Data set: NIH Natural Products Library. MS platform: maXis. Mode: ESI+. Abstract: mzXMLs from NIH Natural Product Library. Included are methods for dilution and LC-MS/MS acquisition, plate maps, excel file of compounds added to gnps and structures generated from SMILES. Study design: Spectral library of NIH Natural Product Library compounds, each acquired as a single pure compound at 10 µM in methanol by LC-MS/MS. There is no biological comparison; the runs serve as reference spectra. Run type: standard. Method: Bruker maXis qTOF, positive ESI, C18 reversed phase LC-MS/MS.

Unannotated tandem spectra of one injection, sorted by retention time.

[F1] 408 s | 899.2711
[897.530, 19]  [734.339, 19]  [719.337, 28]  [712.366, 18]  [612.842, 16]  [554.394, 17]  [545.279, 17]  [541.146, 19]  [539.393, 36]  [538.391, 88]  [537.401, 100]  [537.320, 20]  [534.081, 23]  [496.804, 23]  [412.851, 27]  [405.897, 18]  [388.383, 20]  [388.250, 19]  [387.185, 24]  [386.187, 73]  [385.177, 96]  [383.843, 18]  [383.172, 17]  [358.829, 17]  [317.211, 19]  [315.077, 19]  [304.095, 25]  [300.290, 22]  [279.810, 16]  [269.865, 22]  [232.002, 16]  [202.978, 35]  [192.947, 25]  [156.949, 20]  [139.134, 31]  [121.103, 24]

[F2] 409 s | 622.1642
[619.437, 31]  [619.416, 19]  [619.402, 17]  [580.323, 29]  [579.333, 17]  [563.399, 15]  [561.323, 22]  [552.324, 19]  [538.423, 20]  [537.390, 100]  [493.196, 24]  [458.354, 14]  [433.878, 17]  [433.058, 17]  [420.399, 20]  [411.134, 36]  [410.155, 15]  [409.150, 21]  [405.168, 15]  [340.295, 18]  [311.301, 18]  [282.279, 20]  [243.119, 16]  [242.959, 49]  [241.099, 20]  [240.997, 21]  [240.964, 22]  [238.947, 19]  [221.075, 19]  [218.005, 14]  [211.918, 15]  [188.939, 21]  [184.887, 21]  [166.917, 15]  [151.941, 26]  [97.010, 21]

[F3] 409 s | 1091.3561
[1063.609, 10]  [890.442, 9]  [686.846, 10]  [619.378, 8]  [589.305, 8]  [584.079, 8]  [581.844, 7]  [581.343, 15]  [580.328, 9]  [579.327, 52]  [578.398, 8]  [578.350, 26]  [577.335, 100]  [566.005, 10]  [562.365, 8]  [557.589, 11]  [550.002, 8]  [535.992, 9]  [522.248, 9]  [521.153, 9]  [507.132, 8]  [442.293, 8]  [413.145, 9]  [410.146, 8]  [409.188, 8]  [409.141, 9]  [407.169, 16]  [392.832, 7]  [361.768, 11]  [325.707, 9]  [242.963, 24]  [242.942, 11]  [240.961, 9]  [228.893, 8]  [226.946, 8]  [224.951, 9]

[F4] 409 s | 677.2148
[675.482, 51]  [637.881, 49]  [631.468, 34]  [616.370, 37]  [609.108, 68]  [595.379, 43]  [563.508, 49]  [539.384, 63]  [538.398, 100]  [538.183, 68]  [537.390, 40]  [492.820, 66]  [453.311, 49]  [450.767, 45]  [436.299, 22]  [417.068, 42]  [399.320, 55]  [385.259, 72]  [383.188, 45]  [333.730, 68]  [321.143, 40]  [315.183, 52]  [310.743, 35]  [283.263, 62]  [258.899, 63]  [234.961, 82]  [226.988, 35]  [226.957, 60]  [135.001, 75]  [129.897, 8]

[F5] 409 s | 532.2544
[529.390, 47]  [447.275, 44]  [435.268, 21]  [403.185, 34]  [401.179, 33]  [386.162, 51]  [317.860, 6]  [305.249, 46]  [304.852, 38]  [302.162, 46]  [144.967, 56]  [143.016, 100]  [140.070, 60]  [115.876, 47]  [115.025, 56]  [113.135, 52]

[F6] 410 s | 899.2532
[897.610, 12]  [895.587, 11]  [778.664, 8]  [755.059, 9]  [731.354, 8]  [728.332, 9]  [588.054, 10]  [567.223, 10]  [562.058, 20]  [541.429, 9]  [539.376, 20]  [538.395, 38]  [537.436, 28]  [537.399, 35]  [470.169, 11]  [448.307, 13]  [422.156, 13]  [403.187, 12]  [401.865, 12]  [401.143, 18]  [386.180, 15]  [386.029, 9]  [385.181, 100]  [384.178, 16]  [383.185, 13]  [372.230, 15]  [352.897, 17]  [330.046, 12]  [320.844, 13]  [276.116, 12]  [261.158, 15]  [243.982, 17]  [186.006, 15]  [175.104, 13]  [172.110, 13]  [145.118, 9]

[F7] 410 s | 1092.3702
[820.754, 11]  [752.097, 9]  [697.727, 9]  [607.184, 9]  [581.330, 12]  [580.336, 11]  [579.336, 41]  [579.026, 13]  [578.329, 59]  [577.823, 13]  [577.331, 100]  [576.475, 11]  [575.076, 12]  [531.169, 9]  [505.847, 9]  [472.095, 11]  [427.316, 9]  [411.146, 16]  [410.158, 9]  [409.667, 9]  [409.169, 12]  [409.142, 24]  [408.302, 15]  [386.174, 10]  [371.155, 12]  [350.284, 12]  [264.886, 11]  [261.859, 14]  [243.957, 9]  [242.979, 12]  [242.929, 10]  [240.960, 32]  [240.899, 11]  [226.952, 12]  [168.931, 13]  [137.025, 12]

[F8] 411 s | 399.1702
[396.275, 27]  [391.783, 29]  [390.296, 92]  [378.329, 100]  [326.160, 73]  [283.266, 67]  [220.118, 63]  [209.100, 52]  [206.827, 19]  [201.012, 54]  [161.045, 100]  [115.053, 96]  [106.054, 73]

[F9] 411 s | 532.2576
[514.522, 30]  [509.335, 49]  [489.314, 23]  [487.308, 23]  [474.277, 29]  [429.277, 32]  [405.156, 27]  [397.020, 36]  [385.177, 32]  [383.172, 35]  [370.952, 33]  [369.210, 28]  [283.249, 38]  [270.242, 41]  [245.053, 34]  [226.961, 10]  [226.033, 45]  [216.981, 45]  [216.085, 38]  [145.142, 33]  [143.014, 100]  [142.973, 41]  [118.054, 9]  [115.078, 31]  [105.003, 41]

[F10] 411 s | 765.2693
[763.400, 33]  [761.098, 16]  [745.176, 24]  [719.518, 23]  [714.365, 17]  [705.033, 17]  [699.290, 21]  [699.001, 30]  [683.070, 31]  [674.917, 30]  [648.577, 32]  [645.448, 19]  [625.028, 20]  [538.404, 49]  [537.394, 100]  [463.174, 28]  [455.784, 33]  [444.187, 27]  [385.170, 24]  [383.180, 23]  [372.257, 30]  [364.282, 25]  [363.178, 30]  [360.157, 19]  [354.177, 27]  [306.899, 28]  [291.889, 25]  [279.074, 25]  [265.966, 24]  [265.055, 30]  [264.906, 38]  [249.166, 32]  [185.890, 19]  [185.112, 26]  [142.947, 21]  [133.084, 26]

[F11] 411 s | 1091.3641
[1045.970, 14]  [670.143, 21]  [629.194, 12]  [581.350, 12]  [580.333, 24]  [580.299, 14]  [579.333, 41]  [579.245, 12]  [578.331, 22]  [577.441, 13]  [577.334, 100]  [571.288, 12]  [538.400, 13]  [537.411, 13]  [520.808, 15]  [515.109, 15]  [442.009, 16]  [441.134, 12]  [426.132, 13]  [411.139, 23]  [410.856, 13]  [410.155, 13]  [409.145, 33]  [384.330, 16]  [369.142, 19]  [347.782, 13]  [346.877, 12]  [342.867, 14]  [301.909, 21]  [297.942, 13]  [250.879, 17]  [240.956, 33]  [206.899, 17]  [188.947, 23]  [170.937, 14]  [134.018, 12]

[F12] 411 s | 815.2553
[813.608, 28]  [812.439, 16]  [812.247, 8]  [811.906, 10]  [811.543, 7]  [607.665, 17]  [591.370, 21]  [572.968, 19]  [540.387, 9]  [539.387, 19]  [539.305, 8]  [538.393, 75]  [537.393, 100]  [512.313, 14]  [511.129, 22]  [456.852, 17]  [429.235, 15]  [421.755, 21]  [375.304, 20]  [371.140, 18]  [370.090, 18]  [353.162, 19]  [331.164, 17]  [320.897, 17]  [320.288, 18]  [304.936, 17]  [301.813, 15]  [301.719, 16]  [301.142, 15]  [273.289, 8]  [260.981, 16]  [252.869, 12]  [217.048, 23]  [191.949, 14]  [175.104, 19]  [155.082, 26]
